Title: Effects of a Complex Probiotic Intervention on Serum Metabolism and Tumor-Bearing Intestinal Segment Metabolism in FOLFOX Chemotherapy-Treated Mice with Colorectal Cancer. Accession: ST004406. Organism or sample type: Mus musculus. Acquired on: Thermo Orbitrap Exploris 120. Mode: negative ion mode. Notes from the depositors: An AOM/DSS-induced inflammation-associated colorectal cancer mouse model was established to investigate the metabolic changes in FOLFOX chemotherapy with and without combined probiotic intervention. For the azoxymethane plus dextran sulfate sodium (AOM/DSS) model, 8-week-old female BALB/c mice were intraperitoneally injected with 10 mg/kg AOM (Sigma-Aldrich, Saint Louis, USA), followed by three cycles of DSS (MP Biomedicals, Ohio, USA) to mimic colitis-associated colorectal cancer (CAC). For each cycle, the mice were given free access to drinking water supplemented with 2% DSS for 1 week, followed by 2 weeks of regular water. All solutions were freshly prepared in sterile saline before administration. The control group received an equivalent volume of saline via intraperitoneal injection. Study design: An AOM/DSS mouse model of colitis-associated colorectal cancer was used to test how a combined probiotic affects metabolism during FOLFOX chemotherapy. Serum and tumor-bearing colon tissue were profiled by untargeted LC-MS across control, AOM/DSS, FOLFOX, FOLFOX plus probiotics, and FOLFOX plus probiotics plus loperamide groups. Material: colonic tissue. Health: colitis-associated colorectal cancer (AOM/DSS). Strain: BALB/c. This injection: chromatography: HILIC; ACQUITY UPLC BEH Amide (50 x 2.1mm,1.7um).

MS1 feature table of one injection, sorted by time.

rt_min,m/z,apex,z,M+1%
1.71,454.118,1.8e5,-,-
1.71,755.444,1.7e5,-,-
1.71,819.539,1.7e5,-,-
1.71,846.558,1.6e5,-,-
1.71,544.334,1.5e5,-,-
1.72,84.620,8.0e5,-,-
1.72,578.300,6.2e5,1,25
1.72,803.588,5.4e5,1,57
1.72,805.600,5.0e5,1,47
1.72,843.583,4.9e5,1,42
1.72,813.541,4.3e5,-,-
1.72,203.022,4.2e5,-,-
1.72,84.732,3.1e5,-,-
1.72,859.556,3.0e5,-,-
1.72,606.324,2.6e5,-,-
1.72,84.951,2.1e5,-,-
1.72,688.549,2.0e5,-,-
1.72,506.360,1.8e5,-,-
1.72,151.061,1.7e5,-,-
1.74,110.975,1.2e6,-,-
1.74,567.340,1.0e6,1,28
1.74,516.343,1.0e6,1,26
1.74,374.075,1.0e6,-,-
1.74,747.563,7.4e5,1,47
1.74,149.045,6.2e5,-,-
1.74,630.375,5.9e5,-,-
1.74,392.181,5.2e5,-,-
1.74,202.026,3.6e5,-,-
1.74,209.066,3.5e5,-,-
1.74,154.050,3.0e5,-,-
1.74,504.344,2.9e5,-,-
1.74,113.024,2.8e5,-,-
1.74,86.024,2.5e5,-,-
1.74,608.388,2.2e5,-,-
1.74,184.007,2.1e5,-,-
1.74,364.123,1.9e5,-,-
1.74,607.334,1.9e5,-,-
1.74,556.342,1.5e5,-,-
1.74,119.016,1.5e5,-,-
1.75,626.344,1.6e6,1,33
1.75,146.027,7.5e5,-,-
1.75,1166.876,4.6e5,1,50
1.75,103.039,3.1e5,-,-
1.75,455.176,3.1e5,-,-
1.75,566.344,2.7e5,-,-
1.75,556.315,2.4e5,-,-
1.75,522.272,2.2e5,-,-
1.75,606.373,2.2e5,-,-
1.75,603.376,2.2e5,-,-
1.75,183.027,2.0e5,-,-
1.75,224.032,1.7e5,-,-
1.75,184.061,1.7e5,-,-
1.75,753.428,1.4e5,-,-
1.76,277.064,1.6e6,-,-
1.76,199.087,7.9e5,-,-
1.76,162.022,7.2e5,-,-
1.76,605.319,6.3e5,-,-
1.76,577.360,6.1e5,-,-
1.76,148.007,5.3e5,-,-
1.76,733.547,5.2e5,1,47
1.76,549.290,3.8e5,-,-
1.76,1164.863,3.4e5,-,-
1.76,957.664,3.0e5,-,-
1.76,642.359,2.9e5,-,-
1.76,565.264,2.6e5,-,-
1.76,134.047,2.1e5,-,-
1.76,536.230,1.9e5,-,-
1.76,273.170,1.8e5,-,-
1.76,553.324,1.7e5,-,-
1.77,478.328,1.6e6,1,26
1.77,540.324,1.0e6,-,-
1.77,546.316,8.4e5,1,36
1.77,905.515,7.0e5,1,50
1.77,967.648,6.6e5,1,58
1.77,969.664,6.5e5,1,48
1.77,955.648,6.0e5,1,38
1.77,552.365,5.2e5,-,-
1.77,83.025,5.2e5,-,-
1.77,547.274,4.8e5,-,-
1.77,869.552,4.5e5,1,55
1.77,620.352,4.4e5,1,35
1.77,142.025,4.3e5,-,-
1.77,289.067,4.3e5,-,-
1.77,1007.642,3.7e5,-,-
1.77,563.248,3.2e5,-,-
1.77,520.256,3.1e5,-,-
1.77,636.325,2.7e5,-,-
1.77,140.986,2.6e5,-,-
1.77,434.237,2.4e5,-,-
1.77,646.367,2.1e5,-,-
1.77,756.400,1.8e5,-,-
1.78,727.412,1.8e6,1,33
1.78,656.338,1.6e6,1,29
1.78,528.308,1.5e6,1,32
1.78,526.294,1.3e6,-,-
1.78,476.312,1.3e6,1,27
1.78,485.090,8.2e5,1,22
1.78,953.632,5.6e5,1,53
1.78,655.356,4.9e5,-,-
1.78,640.344,4.7e5,-,-
1.78,562.290,4.6e5,-,-
1.78,951.618,4.1e5,1,63
1.78,949.599,3.9e5,1,55
1.78,907.527,3.9e5,-,-
1.78,1005.628,3.6e5,-,-
1.78,423.154,3.5e5,-,-
1.78,740.369,3.3e5,-,-
1.78,742.384,3.2e5,-,-
1.78,347.108,3.0e5,-,-
1.78,365.232,2.7e5,-,-
1.78,1017.686,2.6e5,-,-
1.78,947.584,2.6e5,-,-
1.78,867.537,2.1e5,-,-
1.78,164.056,1.8e5,-,-
1.79,361.124,1.5e6,1,16
1.79,544.300,1.3e6,1,32
1.79,525.293,1.2e6,-,-
1.79,527.310,1.1e6,-,-
1.79,293.175,1.0e6,-,-
1.79,581.363,8.0e5,-,-
1.79,560.273,7.6e5,1,33
1.79,562.349,7.4e5,1,37
1.79,653.340,7.4e5,-,-
1.79,366.134,7.1e5,-,-
1.79,909.545,6.3e5,1,46
1.79,155.020,4.3e5,-,-
1.79,987.580,3.4e5,-,-
1.79,75.008,3.3e5,-,-
1.79,455.113,3.1e5,-,-
1.79,104.034,3.1e5,-,-
1.79,939.617,3.1e5,-,-
1.79,484.281,2.9e5,-,-
1.79,911.559,2.8e5,-,-
1.79,989.594,2.6e5,1,72
1.79,583.335,2.3e5,-,-
1.79,564.237,2.3e5,-,-
1.79,474.296,2.2e5,-,-
1.79,614.366,2.1e5,-,-
1.79,115.575,1.9e5,-,-
1.79,97.040,1.8e5,-,-
1.80,993.618,9.2e5,1,65
1.80,392.118,8.7e5,-,-
1.80,979.603,6.5e5,1,55
1.80,473.115,5.8e5,-,-
1.80,693.380,4.4e5,-,-
1.80,367.098,4.4e5,-,-
1.80,562.222,4.1e5,-,-
1.80,98.395,3.6e5,-,-
1.80,243.134,3.4e5,-,-
1.80,112.040,3.0e5,-,-
1.80,241.045,2.7e5,-,-
1.80,343.211,2.6e5,-,-
1.80,638.438,2.4e5,-,-
1.80,981.625,2.4e5,-,-
1.80,965.582,2.4e5,-,-
1.80,98.506,2.0e5,-,-
1.80,219.174,1.8e5,-,-
1.80,309.279,1.7e5,-,-
1.81,881.515,1.4e6,1,52
1.81,578.343,1.3e6,1,31
1.81,977.586,9.5e5,1,56
1.81,517.281,8.8e5,-,-
1.81,913.605,6.7e5,1,46
1.81,180.999,6.3e5,-,-
1.81,777.382,4.9e5,-,-
1.81,95.025,3.7e5,-,-
1.81,963.577,3.2e5,-,-
1.81,349.098,2.2e5,-,-
1.81,269.247,1.6e5,-,-
1.81,328.235,1.5e5,-,-
1.81,236.104,1.4e5,-,-
1.82,448.281,1.6e6,1,27
1.82,923.585,1.3e6,1,44
1.82,488.089,8.6e5,1,22
1.82,190.017,7.9e5,-,-
1.82,627.323,6.6e5,-,-
1.82,921.568,6.6e5,1,51
1.82,502.292,4.8e5,-,-
1.82,855.499,3.5e5,-,-
1.82,536.334,3.4e5,-,-
1.82,99.955,3.3e5,-,-
1.82,961.564,3.1e5,-,-
1.82,255.046,3.0e5,-,-
1.82,523.276,2.5e5,-,-
1.82,109.070,2.2e5,-,-
1.82,179.032,2.1e5,-,-
1.82,626.293,2.0e5,-,-
1.82,551.084,2.0e5,-,-
1.82,287.062,1.8e5,-,-
1.83,897.570,1.9e6,1,67
1.83,518.284,1.6e6,1,28
1.83,951.570,1.0e6,1,72
1.83,102.027,7.9e5,-,-
1.83,931.611,6.3e5,1,57
1.83,652.308,6.2e5,-,-
1.83,536.207,5.4e5,-,-
1.83,887.590,4.1e5,-,-
1.83,345.227,3.7e5,-,-
1.83,458.264,3.4e5,-,-
1.83,84.009,2.6e5,-,-
1.83,610.405,2.5e5,-,-
1.83,723.381,2.2e5,-,-
1.83,350.057,2.1e5,-,-
1.83,408.222,1.9e5,-,-
1.83,329.247,1.6e5,-,-
1.85,810.526,1.9e6,1,53
1.85,321.050,1.3e6,-,-
1.85,250.950,1.3e6,-,-
1.85,224.067,1.2e6,-,-
1.85,602.329,1.1e6,-,-
1.85,534.258,9.8e5,1,30
1.85,985.658,7.0e5,1,57
1.85,895.553,7.0e5,-,-
1.85,608.391,6.1e5,-,-
1.85,250.057,5.6e5,-,-
1.85,838.556,5.6e5,1,47
1.85,911.526,5.0e5,-,-
1.85,510.318,4.7e5,-,-
1.85,479.295,4.6e5,-,-
1.85,97.064,4.6e5,-,-
1.85,600.313,3.9e5,-,-
1.85,297.096,3.7e5,-,-
1.85,630.361,3.3e5,-,-
1.85,173.045,3.1e5,-,-
1.85,1037.645,3.0e5,-,-
1.85,115.998,2.8e5,-,-
1.85,832.509,2.7e5,-,-
1.85,421.192,2.7e5,-,-
1.85,225.016,2.6e5,-,-
1.85,695.343,2.5e5,-,-
1.85,594.270,2.4e5,-,-
1.85,160.040,2.1e5,-,-
1.85,358.197,2.1e5,-,-
1.85,294.178,2.1e5,-,-
1.85,356.169,2.0e5,-,-
1.85,272.070,2.0e5,-,-
1.85,118.014,1.7e5,-,-
1.85,163.060,1.3e5,-,-
1.86,610.296,1.7e6,1,31
1.86,193.001,1.1e6,-,-
1.86,626.268,8.1e5,-,-
1.86,196.001,7.8e5,-,-
1.86,861.544,7.5e5,1,45
1.86,275.008,7.2e5,-,-
1.86,159.029,5.4e5,-,-
1.86,640.378,4.2e5,-,-
1.86,983.642,4.1e5,1,54
1.86,537.232,3.5e5,-,-
1.86,330.023,2.9e5,-,-
1.86,308.000,2.8e5,-,-
1.86,169.061,2.6e5,-,-
1.86,808.510,2.2e5,-,-
1.86,266.084,1.9e5,-,-
1.86,194.056,1.7e5,-,-
1.86,149.996,1.6e5,-,-
1.87,574.298,1.6e6,1,33
1.87,325.040,1.2e6,-,-
1.87,476.276,1.2e6,1,27
1.87,586.299,1.0e6,-,-
1.87,341.014,7.9e5,-,-
1.87,521.259,7.6e5,1,30
1.87,158.082,6.9e5,-,-
1.87,957.627,6.6e5,1,61
1.87,606.375,4.8e5,-,-
1.87,236.041,4.4e5,-,-
1.87,621.386,4.2e5,-,-
1.87,261.090,4.1e5,-,-
1.87,680.352,3.0e5,-,-
1.87,254.220,2.8e5,-,-
1.87,180.077,2.3e5,-,-
1.87,127.014,1.4e5,-,-
1.88,130.014,1.5e6,-,-
1.88,672.371,1.2e6,1,38
1.88,833.514,8.8e5,-,-
1.88,144.030,7.8e5,-,-
1.88,152.995,7.1e5,-,-
1.88,534.354,6.6e5,-,-
1.88,788.541,6.3e5,-,-
1.88,414.125,6.0e5,-,-
1.88,508.338,5.8e5,-,-
1.88,583.335,5.7e5,-,-
1.88,786.526,5.1e5,-,-
1.88,362.049,4.9e5,-,-
1.88,664.378,4.7e5,-,-
1.88,624.385,4.7e5,-,-
1.88,622.443,4.4e5,-,-
1.88,587.357,3.5e5,-,-
1.88,779.589,3.1e5,-,-
1.88,72.993,2.9e5,-,-
1.88,119.034,2.6e5,-,-
1.88,282.090,2.6e5,-,-
1.88,268.030,2.1e5,-,-
1.88,215.018,1.6e5,-,-
1.89,325.105,1.4e6,1,13
1.89,441.087,9.6e5,-,-
1.89,560.283,8.5e5,-,-
1.89,349.075,8.4e5,-,-
1.89,596.426,6.0e5,-,-
1.89,365.049,4.5e5,-,-
1.89,594.410,3.4e5,-,-
1.90,610.370,1.6e6,1,32
1.90,432.222,1.6e6,1,22
1.90,352.123,1.3e6,-,-
1.90,1058.513,1.1e6,-,-
1.90,506.323,1.1e6,1,24
1.90,281.050,1.0e6,-,-
1.90,788.418,9.9e5,-,-
1.90,280.066,7.5e5,-,-
1.90,263.039,7.2e5,-,-
1.90,730.377,7.1e5,1,55
1.90,972.441,6.8e5,-,-
1.90,687.185,6.2e5,-,-
1.90,241.057,6.0e5,-,-
1.90,914.436,3.8e5,-,-
1.90,366.103,3.5e5,-,-
1.90,171.014,3.2e5,-,-
1.90,188.056,2.6e5,-,-
1.90,786.401,2.3e5,-,-
1.90,658.355,1.9e5,-,-
1.91,303.049,1.2e6,-,-
1.91,235.108,1.2e6,-,-
1.91,571.128,9.0e5,-,-
1.91,557.134,8.9e5,1,34
1.91,573.106,7.2e5,-,-
1.91,396.122,6.3e5,-,-
1.91,598.368,4.9e5,-,-
1.91,658.392,4.3e5,1,46
1.91,261.045,4.0e5,-,-
1.91,593.354,2.3e5,-,-
1.92,852.434,1.8e6,1,58
1.92,179.055,1.6e6,-,-
1.92,379.085,1.5e6,-,-
1.92,825.398,1.4e6,1,47
1.92,1016.466,1.4e6,1,47
1.92,395.059,1.1e6,-,-
1.92,530.299,8.2e5,1,28
1.92,504.307,5.7e5,-,-
1.92,608.355,5.0e5,-,-
1.92,798.379,4.9e5,1,29
1.92,363.187,4.6e5,-,-
1.92,300.191,4.4e5,-,-
1.92,239.076,4.3e5,-,-
1.92,115.021,3.7e5,-,-
1.92,1014.452,3.6e5,-,-
1.92,221.011,3.4e5,-,-
1.92,1049.675,3.4e5,-,-
1.92,417.151,3.1e5,-,-
1.92,293.149,2.9e5,-,-
1.92,696.368,2.7e5,-,-
1.92,1080.690,2.6e5,-,-
1.92,592.395,2.5e5,-,-
1.92,84.712,2.3e5,-,-
1.92,352.088,2.2e5,-,-
1.92,770.369,2.0e5,-,-
1.93,746.371,1.6e6,1,43
1.93,975.638,1.1e6,1,54
1.93,1042.520,9.5e5,1,55
1.93,630.324,9.4e5,1,24
1.93,864.471,8.6e5,1,59
1.93,672.333,7.0e5,-,-
1.93,189.055,5.6e5,-,-
1.93,291.056,5.5e5,-,-
1.93,543.303,4.4e5,-,-
1.93,743.407,4.3e5,-,-
1.93,592.321,3.5e5,-,-
1.93,83.155,2.6e5,-,-
1.93,608.294,2.3e5,-,-
1.95,494.360,1.2e6,1,33
1.95,837.434,1.0e6,-,-
1.95,542.340,6.9e5,-,-
1.95,390.169,6.7e5,-,-
1.95,552.328,6.3e5,-,-
1.95,453.164,6.2e5,-,-
1.95,582.339,5.8e5,-,-
1.95,307.033,4.0e5,-,-
1.95,670.319,2.2e5,-,-
1.95,438.125,1.9e5,-,-
1.96,594.375,1.5e6,1,30
1.96,217.011,1.3e6,-,-
1.96,492.344,1.2e6,1,42
1.96,247.013,4.9e5,-,-
1.96,277.023,4.1e5,-,-
1.96,772.424,3.2e5,-,-
1.96,961.660,3.2e5,-,-
1.96,960.648,2.4e5,-,-
1.96,227.066,2.1e5,-,-
1.96,181.050,1.9e5,-,-
1.96,380.088,1.8e5,-,-
1.97,476.276,1.9e6,1,23
1.97,720.356,1.7e6,1,35
1.97,171.027,1.3e6,-,-
1.97,145.050,1.1e6,-,-
1.97,490.328,9.6e5,-,-
1.97,293.113,7.4e5,-,-
1.97,811.419,6.5e5,1,47
1.97,552.365,6.2e5,-,-
1.97,604.309,5.8e5,1,25
1.97,89.031,5.7e5,-,-
1.97,241.092,4.2e5,-,-
1.97,632.376,4.1e5,-,-
